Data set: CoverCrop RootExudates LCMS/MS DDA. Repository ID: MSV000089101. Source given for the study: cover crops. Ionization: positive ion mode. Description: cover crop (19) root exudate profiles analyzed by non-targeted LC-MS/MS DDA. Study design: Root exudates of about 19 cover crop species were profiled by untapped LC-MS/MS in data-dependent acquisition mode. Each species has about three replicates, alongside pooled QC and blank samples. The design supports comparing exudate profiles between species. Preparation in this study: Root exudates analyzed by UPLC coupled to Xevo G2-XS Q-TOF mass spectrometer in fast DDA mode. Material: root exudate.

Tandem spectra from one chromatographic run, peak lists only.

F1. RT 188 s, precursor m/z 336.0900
HIGH, 25-100%: 144.067 160.040
MID, 5-25%: 98.058 112.111 130.040 130.052 133.035 147.077 150.055 161.045 182.161 184.139 254.104
LOW, 0-5%: 120.079 145.108 223.118 236.076 263.065

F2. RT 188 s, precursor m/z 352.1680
HIGH, 25-100%: 151.063 233.140 251.151
MID, 5-25%: 109.064 193.133 205.124 218.128 234.147 235.154 252.154
LOW, 0-5%: 94.042 111.056 112.113 136.050 152.067 191.119 307.180

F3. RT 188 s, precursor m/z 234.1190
HIGH, 25-100%: 152.072 159.104 160.113 188.144
MID, 5-25%: 106.067 108.082 121.090 124.078 134.060 134.093 136.079 145.090 146.099 153.067 153.075 173.121 188.154 189.146

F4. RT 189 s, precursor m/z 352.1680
HIGH, 25-100%: 151.062 233.141 251.151
MID, 5-25%: 109.065 112.114 136.050 193.135 218.131 234.146 252.155
LOW, 0-5%: 111.056 152.069 169.074 191.125 307.181

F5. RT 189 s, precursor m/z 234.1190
HIGH, 25-100%: 152.069 152.076 159.104 160.111 188.144
MID, 5-25%: 106.066 121.089 124.077 134.055 134.064 136.079 158.097 158.105 161.119 172.112 173.121 189.153 216.141

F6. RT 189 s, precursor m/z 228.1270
HIGH, 25-100%: 183.092 212.106 213.115
MID, 5-25%: 83.085 83.091 112.111 120.084 128.062 214.118
LOW, 0-5%: 55.055 70.068 113.116 115.054 120.076 130.047 142.072 186.098 210.092

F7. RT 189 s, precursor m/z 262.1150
HIGH, 25-100%: 120.077 120.087 163.042 180.102
MID, 5-25%: 83.087 105.000 112.111 116.074 136.078 144.080 163.054 163.088 180.064 180.074 188.114 193.105 201.130 217.151

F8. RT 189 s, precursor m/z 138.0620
HIGH, 25-100%: 120.082 121.089
MID, 5-25%: 77.039 79.057 106.066 122.092
LOW, 0-5%: 79.051 94.066 122.061 123.069

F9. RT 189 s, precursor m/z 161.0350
HIGH, 25-100%: 77.039 80.055 134.096 134.107 145.075 146.103
MID, 5-25%: 91.047 91.054 100.995 103.056 106.065 115.058 116.055 132.084 144.088 145.098 146.089 147.069

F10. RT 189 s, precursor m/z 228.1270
HIGH, 25-100%: 183.091 212.107 213.116
MID, 5-25%: 112.116 120.086 182.090 214.118
LOW, 0-5%: 83.087 84.046 91.055 114.092 129.071 130.050 140.111 165.070 167.098 182.066 210.149

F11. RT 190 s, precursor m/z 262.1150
HIGH, 25-100%: 116.071 120.082
MID, 5-25%: 70.065 83.091 91.056 112.109 118.066 122.060 122.097 134.095 162.098 163.044 180.068 180.100 180.107 181.066 181.102 202.134

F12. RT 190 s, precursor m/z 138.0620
HIGH, 25-100%: 120.081 121.089
MID, 5-25%: 79.055 106.066
LOW, 0-5%: 77.040 80.062 94.065 122.093

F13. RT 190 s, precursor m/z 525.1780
HIGH, 25-100%: 96.046 120.082 124.042 221.092 243.115
MID, 5-25%: 146.062 215.116 222.098 269.086 269.096
LOW, 0-5%: 103.062 112.111 121.087 151.050 244.111 490.235 508.227 508.273

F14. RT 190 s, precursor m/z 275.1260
HIGH, 25-100%: 95.061 112.114 165.140 177.140 194.165
MID, 5-25%: 81.040 83.060 108.084 146.096 146.106 154.125 175.129 181.102 188.083 193.106 194.079 194.117 200.129

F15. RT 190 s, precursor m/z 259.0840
HIGH, 25-100%: 113.061 113.068 178.088 214.064 242.177
MID, 5-25%: 100.049 107.096 113.055 114.091 142.091 160.094 178.101 188.077 188.086 198.123 200.087 216.183 245.150

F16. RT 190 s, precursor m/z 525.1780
HIGH, 25-100%: 120.082 124.040 221.093 269.094
MID, 5-25%: 96.042 96.050 146.060 146.067 222.093 241.094 243.110 243.121 344.124 395.148
LOW, 0-5%: 85.036 121.084 215.114 507.225

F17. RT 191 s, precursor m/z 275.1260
HIGH, 25-100%: 95.060 112.113 165.140 177.138 194.165
MID, 5-25%: 83.060 88.041 95.067 107.077 112.088 118.053 150.096 154.126 177.101 194.099 194.122 200.127 247.181

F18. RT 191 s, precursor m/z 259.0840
HIGH, 25-100%: 113.062 188.078 214.062 242.175
MID, 5-25%: 83.091 84.048 86.063 112.112 114.092 128.074 140.049 148.093 156.082 177.031 178.086 200.085 216.181 245.150

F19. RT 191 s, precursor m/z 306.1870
HIGH, 25-100%: 112.112 147.080
MID, 5-25%: 83.089 113.117 224.092
LOW, 0-5%: 119.047 119.055 148.087 178.087 207.110

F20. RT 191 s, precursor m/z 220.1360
HIGH, 25-100%: 123.069 138.091 138.097
MID, 5-25%: 120.083 124.070 132.083 139.093 179.032
LOW, 0-5%: 91.057 94.066 107.077 109.073 110.059 122.061 139.084 139.102 160.039 192.139

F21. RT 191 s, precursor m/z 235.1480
HIGH, 25-100%: 106.065 112.113 124.077 136.076
MID, 5-25%: 108.079 109.077 114.089 117.063 118.068 136.042 137.067 137.074 137.080 152.080 153.063 154.055 154.085 162.134

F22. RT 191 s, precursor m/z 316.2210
HIGH, 25-100%: 94.065 97.084 98.099 102.093 104.108 112.110 112.116 112.122 114.095 138.127 149.097 166.126 176.141 184.134 194.118 205.138 210.152 228.161

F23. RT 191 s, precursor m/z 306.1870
HIGH, 25-100%: 112.113 147.081
MID, 5-25%: 224.093
LOW, 0-5%: 83.086 113.116 119.053 119.085 148.082

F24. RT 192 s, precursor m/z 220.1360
HIGH, 25-100%: 123.069 138.092
MID, 5-25%: 120.082 123.075 139.090
LOW, 0-5%: 94.066 122.064 124.072 132.083 143.079 146.099

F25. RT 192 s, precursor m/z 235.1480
HIGH, 25-100%: 112.112 124.076 136.080 137.073
MID, 5-25%: 91.053 105.078 106.067 108.081 109.075 109.083 114.092 136.073 153.069 153.086 153.105 154.048 218.156 235.145

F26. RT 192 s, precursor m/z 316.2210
HIGH, 25-100%: 86.070 94.063 98.100 102.090 104.110 104.116 112.112 114.095 152.089 155.078 166.126 176.137 176.147 184.133 196.124 205.137 210.148 228.151

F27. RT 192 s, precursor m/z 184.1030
HIGH, 25-100%: 55.055 79.060 83.090 140.047 140.061 167.058 167.069
MID, 5-25%: 55.021 91.055 102.062 116.065 128.064 142.071 143.081 155.069 166.066 182.099 184.105

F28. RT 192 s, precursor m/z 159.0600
HIGH, 25-100%: 117.057 117.063
MID, 5-25%: 77.040 89.038 90.052 103.056 105.071 115.055 116.060 118.065 130.068 132.082 133.028 144.078 145.087
LOW, 0-5%: 91.062 133.087 144.069

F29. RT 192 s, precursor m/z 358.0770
HIGH, 25-100%: 100.077 100.112 114.092 196.171 209.165 210.149 213.196 217.143 245.187 322.252 340.259 341.246
MID, 5-25%: 213.210 214.146 227.181 228.160 246.194 342.251

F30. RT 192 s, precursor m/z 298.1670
HIGH, 25-100%: 112.113
MID, 5-25%: 83.088 97.068 107.093 114.091 116.076 118.065 139.060 165.096 166.088 170.106 178.080 178.089 200.134 224.093 226.139 280.201 282.248

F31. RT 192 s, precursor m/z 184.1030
HIGH, 25-100%: 130.067 140.050 141.074 142.068 167.061 184.104
MID, 5-25%: 91.056 112.112 115.051 126.056 128.059 129.078 143.074 156.081 158.100 167.083 168.083 182.101

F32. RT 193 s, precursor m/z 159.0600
HIGH, 25-100%: 77.039 103.058 105.034 105.048 115.054 117.055 117.061 117.071 130.068 132.079 133.028 144.062 144.078
MID, 5-25%: 77.047 105.067 116.063 118.061 157.081

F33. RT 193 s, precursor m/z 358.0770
HIGH, 25-100%: 100.076 100.112 114.091 196.171 209.166 210.146 213.196 227.176 245.187 340.260 341.248
MID, 5-25%: 182.151 210.160 214.145 226.191 230.225 322.248 342.246

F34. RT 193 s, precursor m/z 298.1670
HIGH, 25-100%: 112.109 112.114
MID, 5-25%: 93.074 107.046 117.079 124.114 166.079 166.093 169.084 178.084 178.093 200.056 224.093 226.141 269.184 280.208 281.195 298.164

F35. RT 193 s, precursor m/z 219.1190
HIGH, 25-100%: 109.076 137.071 138.093
MID, 5-25%: 81.046 110.079 123.069
LOW, 0-5%: 108.077 119.061 122.061 174.131

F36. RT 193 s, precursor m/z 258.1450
HIGH, 25-100%: 114.091 188.082 214.059
MID, 5-25%: 83.085 96.081 97.066 100.074 111.044 111.053 112.113 122.027 138.126 148.076 158.079 170.070 178.122 213.160 216.082

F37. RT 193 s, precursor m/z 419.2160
HIGH, 25-100%: 112.112 286.179 387.224
MID, 5-25%: 76.053 91.051 96.058 97.028 113.114 118.052 133.050 135.081 147.079 177.100 193.125 232.061 232.141 318.209 388.231

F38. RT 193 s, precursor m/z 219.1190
HIGH, 25-100%: 81.045 109.076 137.070 138.091
MID, 5-25%: 123.066 123.075
LOW, 0-5%: 82.065 94.067 95.062 107.060 108.068 119.056 119.068 120.083 132.081 134.096 160.112 174.131

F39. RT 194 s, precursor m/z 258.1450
HIGH, 25-100%: 114.092 188.082 214.063
MID, 5-25%: 69.071 96.082 100.078 112.113 115.096 170.073 178.122
LOW, 0-5%: 97.068 107.090 111.046 131.123 201.077 206.123 213.165 216.077

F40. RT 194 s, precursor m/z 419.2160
HIGH, 25-100%: 96.057 112.113 113.116 145.052 387.223 387.242
MID, 5-25%: 73.030 91.053 160.070 174.052 223.074 268.171 275.139 286.177 288.199 302.163 337.196 402.199

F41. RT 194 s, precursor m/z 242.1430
HIGH, 25-100%: 83.085 86.061 112.113 113.060 128.070 179.154
MID, 5-25%: 55.055 81.037 81.074 84.046 85.068 113.071 114.068 114.092 160.094 160.105 161.071 168.140

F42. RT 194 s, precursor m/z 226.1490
HIGH, 25-100%: 114.092
MID, 5-25%: 81.070 83.091 96.082 96.091 98.098 109.067 112.073 112.112 126.094 130.065 144.101 144.107 155.059
LOW, 0-5%: 55.055 79.054 96.077 98.064

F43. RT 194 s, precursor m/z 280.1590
HIGH, 25-100%: 109.090 180.104 191.167
MID, 5-25%: 108.083 110.092 110.098 112.112 148.112 152.108 192.172 198.112 199.110 202.049 234.186 234.198 262.144
LOW, 0-5%: 83.086 199.102

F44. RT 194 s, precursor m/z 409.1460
HIGH, 25-100%: 118.051 160.071 160.079 177.096 177.105
MID, 5-25%: 76.052 112.052 112.113 126.128 131.092 159.088 175.118 187.075 256.096 266.190 316.119 335.166 392.212

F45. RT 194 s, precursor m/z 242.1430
HIGH, 25-100%: 83.087 86.061 112.113 113.058 113.065 128.071 179.155
MID, 5-25%: 82.068 83.064 84.045 86.068 95.061 101.060 110.102 114.063 114.070 168.142 210.147

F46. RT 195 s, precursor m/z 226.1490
HIGH, 25-100%: 112.112 114.091
MID, 5-25%: 81.070 82.068 83.086 96.081 98.098 109.065 110.060 115.093 126.095 127.084 130.071 144.098 144.105 157.073 157.082 168.075

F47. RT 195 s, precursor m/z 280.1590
HIGH, 25-100%: 191.167
MID, 5-25%: 109.090 110.097 112.111 148.113 152.106 180.102 192.171 198.110 199.114 202.049 234.189 262.148
LOW, 0-5%: 108.082 180.111 182.086 190.159 262.180

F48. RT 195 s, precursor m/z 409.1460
HIGH, 25-100%: 118.051 160.073 177.099 316.121
MID, 5-25%: 76.051 76.056 112.112 159.086 178.099 187.077 266.187 270.118 284.090 316.110 317.134 335.169 392.190 392.238

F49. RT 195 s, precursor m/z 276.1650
HIGH, 25-100%: 147.080 176.107
MID, 5-25%: 83.085 107.050 148.085 177.111 182.155 258.186
LOW, 0-5%: 56.049 121.065 121.072 148.077 149.097

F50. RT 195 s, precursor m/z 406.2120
HIGH, 25-100%: 112.113 172.133 175.120 316.177
MID, 5-25%: 90.056 113.118 127.041 145.051 173.134 187.063 317.184
LOW, 0-5%: 109.030 154.125 158.093 173.147 205.067 234.098 280.157

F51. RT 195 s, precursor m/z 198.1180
HIGH, 25-100%: 55.016 55.023 55.061 83.085 84.045 84.054 100.078 115.052 116.076 120.084 141.073 153.064 154.067 156.087 169.079 181.069 181.081 182.095

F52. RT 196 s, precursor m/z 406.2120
HIGH, 25-100%: 112.113 172.133 175.120 316.176
MID, 5-25%: 127.039 145.050 158.094 187.060 205.070 298.167 317.180
LOW, 0-5%: 90.054 109.031 113.118 116.071 173.139 274.171 280.156

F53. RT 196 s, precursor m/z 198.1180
HIGH, 25-100%: 79.056 81.066 84.045 95.062 97.039 108.086 115.055 116.070 120.081 121.077 128.063 141.065 141.079 142.075 154.065 170.060 181.076 182.101

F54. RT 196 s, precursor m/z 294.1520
HIGH, 25-100%: 195.077 212.103
MID, 5-25%: 97.077 100.112 112.115 123.092 166.099 168.114 194.094 196.083 276.170 277.154
LOW, 0-5%: 91.054 121.074 123.100 150.101 167.082 277.172

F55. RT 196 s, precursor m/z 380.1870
HIGH, 25-100%: 266.185
LOW, 0-5%: 112.113 267.186 267.197

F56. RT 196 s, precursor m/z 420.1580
HIGH, 25-100%: 91.055 133.061
MID, 5-25%: 73.030 85.027 85.033 87.056 97.028 109.026 115.035 115.042 116.035 126.128 127.040 145.051 201.077
LOW, 0-5%: 112.113 241.066 307.146

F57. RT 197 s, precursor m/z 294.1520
HIGH, 25-100%: 195.077 212.104
MID, 5-25%: 97.077 112.114 123.093 166.101 168.115 194.095 196.081 277.153
LOW, 0-5%: 91.054 100.111 100.117 150.103 177.064 213.106 276.165 276.180

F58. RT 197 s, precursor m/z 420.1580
HIGH, 25-100%: 91.054 97.029 133.060
MID, 5-25%: 73.029 85.028 85.034 87.056 91.061 112.112 115.040 117.073 126.129 127.041 145.050 145.061 177.100 241.077 305.170

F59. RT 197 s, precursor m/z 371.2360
HIGH, 25-100%: 210.149
MID, 5-25%: 111.045 128.071 182.154 209.166 211.152 227.176 244.201
LOW, 0-5%: 100.076 100.110 100.116 112.114 228.159 337.210 354.240

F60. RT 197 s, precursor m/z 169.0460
HIGH, 25-100%: 115.055
MID, 5-25%: 83.061 116.053 141.071 142.067
LOW, 0-5%: 96.044 127.055 128.062 128.069 129.075 139.064 140.053 140.061 141.060 154.069 154.083 155.073
